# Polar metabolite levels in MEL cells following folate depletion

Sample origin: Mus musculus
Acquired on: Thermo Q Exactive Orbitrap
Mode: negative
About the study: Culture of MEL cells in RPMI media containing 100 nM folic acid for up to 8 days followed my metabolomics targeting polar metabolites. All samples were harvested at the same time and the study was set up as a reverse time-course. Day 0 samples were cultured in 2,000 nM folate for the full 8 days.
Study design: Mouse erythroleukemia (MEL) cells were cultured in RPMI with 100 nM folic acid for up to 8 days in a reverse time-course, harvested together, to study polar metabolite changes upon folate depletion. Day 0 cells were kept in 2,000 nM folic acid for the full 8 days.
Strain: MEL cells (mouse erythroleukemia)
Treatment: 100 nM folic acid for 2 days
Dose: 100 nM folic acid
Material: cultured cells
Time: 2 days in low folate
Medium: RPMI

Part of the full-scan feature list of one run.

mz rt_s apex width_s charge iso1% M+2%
94.981 6 9.6e6 6 - - -
166.055 15 8.9e5 12 - - -
166.055 21 8.9e5 7 - - -
94.981 39 1.1e7 37 - - -
172.958 39 1.4e6 6 - - -
122.968 39 1.3e6 18 - - -
166.055 39 1.1e6 21 - - -
132.057 39 7.4e5 6 - - -
106.041 39 7.2e5 6 - - -
116.929 43 6.2e5 6 - - -
116.929 52 6.3e5 19 - - -
94.981 65 1.1e7 22 - - -
166.055 73 1.0e6 36 - - -
122.968 73 9.7e5 49 - - -
94.981 82 1.0e7 6 - - -
166.055 86 1.0e6 55 - - -
94.981 94 1.0e7 26 - - -
819.525 95 3.3e6 9 1 52 29
865.511 95 2.9e6 9 1 55 -
793.509 95 8.9e5 9 1 43 -
791.494 95 6.6e5 9 1 45 -
808.520 96 9.6e5 13 1 48 -
465.306 96 6.4e5 11 1 36 -
883.542 98 1.7e6 13 1 57 -
745.508 98 1.3e6 13 1 57 -
834.534 98 9.8e5 14 1 67 -
782.505 98 6.7e5 13 1 46 -
833.524 98 6.4e5 14 - - -
732.488 98 6.3e5 14 1 39 12
747.523 99 2.5e6 13 1 48 14
365.344 99 1.9e6 10 1 25 -
885.557 99 1.7e6 17 1 50 -
773.541 99 1.1e6 13 1 52 30
820.577 101 2.6e6 17 1 45 14
818.562 101 2.6e6 13 1 47 -
846.595 101 1.9e6 14 1 51 17
764.528 101 1.1e6 14 1 41 49
790.530 101 8.0e5 13 1 47 -
844.579 101 7.8e5 14 1 50 -
738.514 101 7.4e5 14 1 54 -
806.598 101 6.8e5 27 1 45 -
283.265 102 9.4e6 11 1 19 2
325.185 102 3.2e6 17 1 19 4
792.547 102 3.2e6 14 1 44 14
341.307 102 1.3e6 13 1 22 -
343.323 102 1.1e6 11 1 20 -
861.558 102 8.9e5 16 1 50 29
760.522 102 6.8e5 16 1 44 84
315.292 104 3.9e6 13 1 22 3
281.249 104 3.0e6 13 1 20 -
265.149 104 1.4e6 13 1 13 7
297.154 104 1.0e6 10 1 16 -
389.329 104 7.7e5 13 1 25 -
269.249 104 6.5e5 16 1 19 -
255.234 105 1.7e7 13 1 18 1
298.944 105 9.8e6 9 1 5 4
374.246 106 7.3e6 13 1 23 3
241.218 106 1.6e6 13 1 18 -
205.160 108 3.3e6 14 1 16 -
227.202 108 1.8e6 13 1 13 -
299.260 108 1.0e6 11 1 24 -
239.060 109 2.0e6 10 - - -
599.323 109 1.8e6 19 1 32 6
297.148 109 1.6e6 9 1 13 -
597.307 109 1.6e6 17 1 35 -
277.145 109 1.0e6 9 1 18 -
291.125 109 8.4e5 13 2 35 -
293.177 111 7.1e6 11 1 19 2
199.171 111 1.1e6 11 1 14 -
582.344 112 1.3e6 20 1 31 -
94.981 115 1.1e7 13 - - -
395.259 115 6.7e5 17 1 20 -
556.329 116 2.6e6 19 1 29 7
185.155 116 1.5e6 10 1 12 -
498.291 116 7.2e5 13 1 32 -
157.124 118 1.2e7 9 1 10 -
165.041 118 9.2e6 7 1 4 7
542.348 118 8.0e5 19 1 34 -
171.140 119 3.1e7 9 1 11 -
166.041 119 9.5e5 7 - - -
270.118 119 7.1e5 9 1 17 -
94.981 121 1.2e7 23 - - -
221.083 121 8.1e5 9 1 13 -
143.108 122 1.2e7 11 1 9 -
242.177 125 3.6e6 9 1 15 -
448.309 125 9.3e5 13 1 29 -
172.958 126 1.3e6 9 - - -
232.925 126 7.0e5 9 - - -
129.092 128 1.0e7 7 1 8 -
231.125 131 2.3e6 6 1 11 -
187.008 131 2.0e6 9 1 8 4
241.085 131 1.9e6 6 - - -
254.698 131 1.4e6 7 3 30 -
378.243 131 8.1e5 10 1 17 -
185.028 132 4.2e6 12 1 9 4
116.080 132 7.6e5 4 - - -
129.056 134 1.6e7 22 - - -
202.109 134 1.0e6 23 1 10 -
94.981 138 8.1e6 9 - - -
130.059 141 1.1e6 20 1 9 -
213.964 147 2.1e6 12 1 8 9
91.022 151 2.2e6 6 - - -
91.022 157 3.5e6 9 1 2 3
94.981 167 1.1e7 25 - - -
204.052 167 1.1e6 23 1 8 -
134.048 167 6.8e5 19 1 6 -
172.958 169 1.0e6 7 - - -
144.031 171 2.9e6 20 1 6 -
115.040 173 8.3e5 17 1 5 -
84.009 173 7.8e5 23 - - -
101.061 174 1.1e6 22 1 6 -
166.055 174 1.0e6 29 - - -
95.980 176 6.3e5 120 - - -
121.041 183 2.2e6 12 1 7 -
121.030 186 9.0e6 15 1 8 -
353.050 193 6.2e6 16 1 21 4
89.025 206 9.6e5 101 1 4 -
94.981 214 1.2e7 6 - - -
87.045 214 7.4e5 16 1 5 -
227.068 215 6.4e5 17 1 13 -
111.020 217 4.0e6 17 1 5 1
111.009 220 7.6e5 36 - - -
168.067 221 2.2e6 15 1 9 -
95.980 221 6.7e5 26 - - -
94.981 222 1.2e7 13 - - -
172.958 224 1.3e6 10 - - -
129.020 227 4.6e6 38 - - -
166.055 237 1.3e6 45 - - -
122.968 237 7.3e5 13 - - -
132.057 237 6.4e5 6 - - -
95.980 239 7.1e5 7 - - -
129.020 240 5.4e6 13 - - -
87.009 256 1.2e6 7 - - -
178.051 258 6.3e6 28 1 9 1
75.009 260 8.3e5 23 - - -
166.055 262 1.1e6 17 - - -
103.004 262 6.4e5 23 1 5 -
132.013 265 1.3e6 20 - - -
87.009 268 2.2e6 20 1 4 -
218.104 271 7.6e6 45 1 10 1
111.009 271 1.1e6 54 - - -
243.082 272 9.7e5 38 1 10 -
73.030 275 7.2e5 30 - - -
76.970 275 7.2e5 67 - - -
94.981 279 1.4e7 38 - - -
379.017 279 1.4e6 19 - - -
115.071 279 1.2e6 14 - - -
89.025 281 3.0e6 10 - - -
117.020 281 3.0e6 30 1 5 -
189.005 281 2.2e6 23 - - -
161.010 281 9.9e5 27 1 6 -
130.051 282 6.7e5 10 - - -
166.055 284 1.2e6 12 - - -
221.031 285 8.2e5 35 - - -
95.980 288 7.0e5 39 - - -
130.051 288 6.9e5 7 - - -
85.030 291 6.2e5 25 - - -
174.099 294 1.1e7 19 - - -
164.072 294 1.0e7 17 1 10 -
170.092 294 9.0e5 17 - - -
76.970 294 7.1e5 27 - - -
122.968 294 6.7e5 48 - - -
94.981 295 1.3e7 19 - - -
172.958 295 1.1e6 10 - - -
173.096 295 9.0e5 19 - - -
89.025 308 2.1e6 14 - - -
166.055 310 1.3e6 78 - - -
132.057 310 6.7e5 6 - - -
130.051 310 6.4e5 7 - - -
137.105 317 7.8e5 6 - - -
89.025 320 1.7e7 7 - - -
89.025 321 2.8e7 7 - - -
131.091 321 1.2e6 6 - - -
94.981 324 1.2e7 14 - - -
89.025 330 7.8e7 13 1 3 -
111.009 330 1.3e6 56 - - -
294.994 330 9.4e5 44 1 5 -
131.091 331 3.1e6 19 1 3 -
130.088 333 4.5e7 20 1 0 -
137.105 333 7.9e6 19 - - -
100.986 333 2.1e6 19 - - -
89.025 339 8.0e7 13 1 4 1
257.090 339 6.7e5 20 1 11 -
89.025 341 7.7e7 6 1 4 1
94.981 341 1.1e7 26 - - -
208.986 341 6.4e5 200 - - -
89.025 351 8.0e7 7 - - -
129.020 356 1.2e7 105 - - -
160.062 356 1.7e6 33 1 9 -
90.028 359 2.8e6 21 - - -
128.036 360 4.5e6 30 - - -
111.009 360 1.8e6 23 - - -
131.091 361 2.4e6 13 1 7 -
112.988 367 1.2e6 10 - - -
145.015 367 8.1e5 16 - - -
89.025 370 7.7e7 17 - - -
85.030 373 1.6e6 21 - - -
226.997 376 5.4e6 65 - - -
347.027 376 4.5e6 39 1 14 4
228.994 376 1.8e6 65 1 10 -
129.020 377 2.4e7 49 1 5 -
365.038 377 1.4e6 36 1 14 6
381.033 377 9.7e5 27 - - -
190.036 379 5.1e6 37 1 7 2
111.009 379 4.3e6 26 - - -
99.009 379 2.7e6 20 1 5 -
90.028 379 2.7e6 14 - - -
112.988 380 2.7e6 20 1 5 -
391.034 380 1.9e6 22 1 12 -
145.015 380 1.4e6 30 1 7 -
102.020 380 1.3e6 34 - - -
135.030 380 9.0e5 20 - - -
263.042 380 7.1e5 34 1 14 -
174.013 380 6.5e5 39 - - -
203.083 381 1.3e6 23 1 13 -
85.030 383 1.8e6 9 1 6 -
142.999 384 2.7e6 66 1 6 -
163.025 384 7.8e5 56 1 7 -
177.041 384 7.8e5 87 - - -
233.031 386 9.1e6 80 1 9 2
173.010 386 8.4e6 61 - - -
289.038 386 6.6e6 34 1 10 -
383.048 386 3.1e6 34 1 15 4
148.044 386 2.3e6 22 1 6 5
288.042 386 1.7e6 34 - - -
87.009 386 6.4e5 45 - - -
186.046 387 7.8e6 54 - - -
188.046 387 2.1e6 54 - - -
94.981 387 2.1e6 35 - - -
154.058 387 1.5e6 23 - - -
364.054 390 6.9e5 40 - - -
89.025 391 7.0e7 12 - - -
187.042 391 3.1e7 54 - - -
85.030 391 1.4e6 16 - - -
307.049 391 7.1e5 23 - - -
221.013 399 1.4e6 6 - - -
89.025 407 2.9e7 15 - - -
155.002 410 1.3e6 82 - - -
141.017 410 1.2e6 9 - - -
119.035 423 8.1e5 10 - - -
141.017 425 1.6e6 17 1 5 -
174.993 425 6.5e5 31 - - -
217.004 427 9.4e5 23 1 8 -
122.086 430 7.9e5 9 - - -
128.036 432 4.0e7 9 1 0 1
320.063 432 4.3e6 12 1 11 2
302.053 432 2.3e6 12 1 10 -
129.039 432 2.2e6 9 1 11 -
119.035 432 9.4e5 11 1 5 -
146.046 434 4.5e6 9 1 5 -
350.111 434 3.0e6 9 1 16 -
155.010 434 1.7e6 9 - - -
203.068 434 1.1e6 9 - - -
111.020 434 7.7e5 9 - - -
309.074 434 7.4e5 9 1 15 -
347.038 434 7.2e5 9 - - -
203.020 434 6.7e5 9 - - -
253.032 434 6.4e5 30 1 12 -
254.016 437 1.8e7 46 1 7 2
236.005 437 4.1e6 38 1 7 2
116.072 437 3.3e6 14 1 5 -
122.086 437 2.7e6 11 - - -
157.026 437 2.1e6 11 1 5 -
349.054 437 1.2e6 11 - - -
113.036 437 7.0e5 11 - - -
172.026 437 6.7e5 11 - - -
100.986 439 1.4e6 14 - - -
115.060 441 1.2e6 7 - - -
111.009 444 2.1e6 16 - - -
85.030 444 1.2e6 42 - - -
114.056 446 3.4e7 16 1 6 -
129.020 446 1.7e7 80 1 6 -
120.070 446 1.6e6 16 - - -
391.034 446 1.2e6 25 1 15 -
191.020 448 2.2e7 71 1 7 1
365.038 448 6.8e5 67 - - -
94.981 453 7.0e6 21 - - -
87.009 453 8.1e5 25 - - -
123.902 453 7.3e5 93 - - -
180.067 459 1.1e7 16 1 10 1
94.981 459 7.5e6 7 - - -
175.025 459 1.1e6 28 - - -
190.094 462 4.3e6 16 - - -
347.027 462 1.1e6 62 1 14 -
204.088 462 6.2e5 16 1 9 -
105.020 466 1.4e6 16 1 4 -
135.030 466 9.1e5 39 - - -
166.055 466 7.9e5 78 - - -
89.025 469 2.2e6 14 - - -
130.015 469 7.7e5 39 - - -
100.986 473 1.3e6 9 - - -
94.981 476 7.7e6 12 - - -
87.009 476 9.4e5 18 - - -
383.048 478 3.2e6 78 1 15 -
403.557 478 3.1e6 18 2 28 -
254.698 478 2.0e6 14 3 34 -
808.125 478 1.3e6 14 1 31 8
117.020 478 8.1e5 25 1 6 -
94.981 487 7.4e6 7 - - -
100.986 492 1.4e6 23 - - -
87.009 492 8.8e5 7 - - -
287.053 494 5.0e6 16 1 13 2
111.020 494 8.1e5 12 - - -
87.009 499 8.4e5 9 - - -
94.981 501 8.0e6 18 - - -
381.033 501 9.1e5 48 1 16 -
211.002 503 2.0e7 11 1 5 1
403.030 503 3.3e6 9 1 10 4
401.014 503 1.1e6 11 1 13 -
437.072 503 7.5e5 11 1 12 -
305.046 503 7.4e5 18 - - -
245.044 506 2.3e7 11 1 7 2
165.041 506 1.0e7 14 1 6 -
163.025 506 2.2e6 21 1 8 -
96.970 506 1.2e6 7 - - -
365.055 506 7.3e5 11 - - -
135.030 508 3.2e7 14 1 4 1
279.054 508 5.8e6 11 1 7 -
335.044 508 2.9e6 14 1 11 -
309.064 508 2.2e6 9 - - -
278.057 508 1.5e6 9 - - -
334.048 508 7.3e5 14 - - -
353.055 508 7.2e5 11 1 15 -
307.049 508 7.1e5 11 - - -
572.083 508 6.3e5 16 1 31 -
252.055 510 4.5e6 18 1 9 5
111.009 510 3.1e6 62 - - -
327.058 510 2.7e6 14 1 14 -
98.967 512 6.7e6 9 - - -
199.002 512 1.6e6 14 - - -
270.947 512 1.1e6 11 - - -
272.945 512 1.1e6 11 - - -
134.866 512 9.1e5 41 - - -
132.868 517 1.8e6 41 - - -
174.013 517 1.3e6 27 1 21 -
226.988 517 1.2e6 23 - - -
96.970 519 2.4e7 14 1 1 -
128.036 519 2.6e6 9 - - -
294.994 519 6.5e5 16 - - -
92.928 522 4.2e6 14 - - -
94.925 522 3.2e6 14 - - -
176.029 522 2.5e6 9 - - -
87.009 522 2.0e6 9 - - -
145.015 524 4.7e7 16 1 5 1
208.935 524 1.6e6 14 - - -
115.004 524 1.4e6 20 - - -
112.986 524 1.1e6 20 1 11 -
326.066 524 1.1e6 14 - - -
180.991 524 9.9e5 16 - - -
290.089 524 8.0e5 14 - - -
319.008 524 7.2e5 16 - - -
244.024 526 3.3e6 18 1 7 38
105.020 526 2.0e6 16 - - -
214.997 526 1.6e6 16 - - -
144.870 526 8.1e5 16 - - -
144.007 526 7.9e5 16 - - -
216.994 526 6.9e5 16 - - -
146.867 526 6.6e5 16 - - -
283.031 526 6.3e5 14 - - -
226.997 528 2.0e8 23 1 7 33
215.033 528 9.8e7 14 1 6 34
208.986 528 2.1e7 27 1 6 32
173.010 528 2.0e7 27 - - -
142.999 528 1.7e7 23 1 6 1
98.967 528 1.1e7 14 - - -
226.013 528 8.4e6 25 1 9 33
99.009 528 7.5e6 11 1 5 -
175.025 528 6.3e6 11 - - -
118.051 528 6.3e6 14 1 3 -
111.009 528 5.6e6 16 1 6 -
89.025 528 5.4e6 20 - - -
308.100 528 3.5e6 11 1 8 -
112.988 528 3.4e6 23 - - -
209.031 528 3.3e6 61 1 8 -
174.041 528 2.6e6 16 - - -
206.031 528 2.6e6 23 1 7 -
87.009 528 2.3e6 9 - - -
117.020 528 2.1e6 27 - - -
85.030 528 1.9e6 43 - - -
245.008 528 1.4e6 23 1 9 35
130.015 528 1.2e6 62 - - -
161.010 528 1.2e6 27 - - -
71.014 528 1.2e6 23 - - -
72.943 528 6.5e5 14 - - -
154.063 531 5.8e6 18 1 7 -
378.099 531 2.9e6 14 1 13 -
163.074 531 2.9e6 20 - - -
130.051 531 2.0e6 7 - - -
367.107 531 1.7e6 25 1 14 -
123.062 531 1.2e6 14 - - -
227.007 531 8.7e5 18 - - -
439.150 531 6.6e5 16 - - -
292.073 533 2.4e7 14 1 9 32
242.081 533 7.6e6 14 1 9 -
664.121 533 9.1e5 16 1 22 -
195.811 533 6.7e5 11 - - -
166.028 533 6.5e5 11 - - -
101.025 535 1.3e6 20 - - -
197.809 535 1.1e6 11 - - -
318.097 537 2.2e7 11 1 9 2
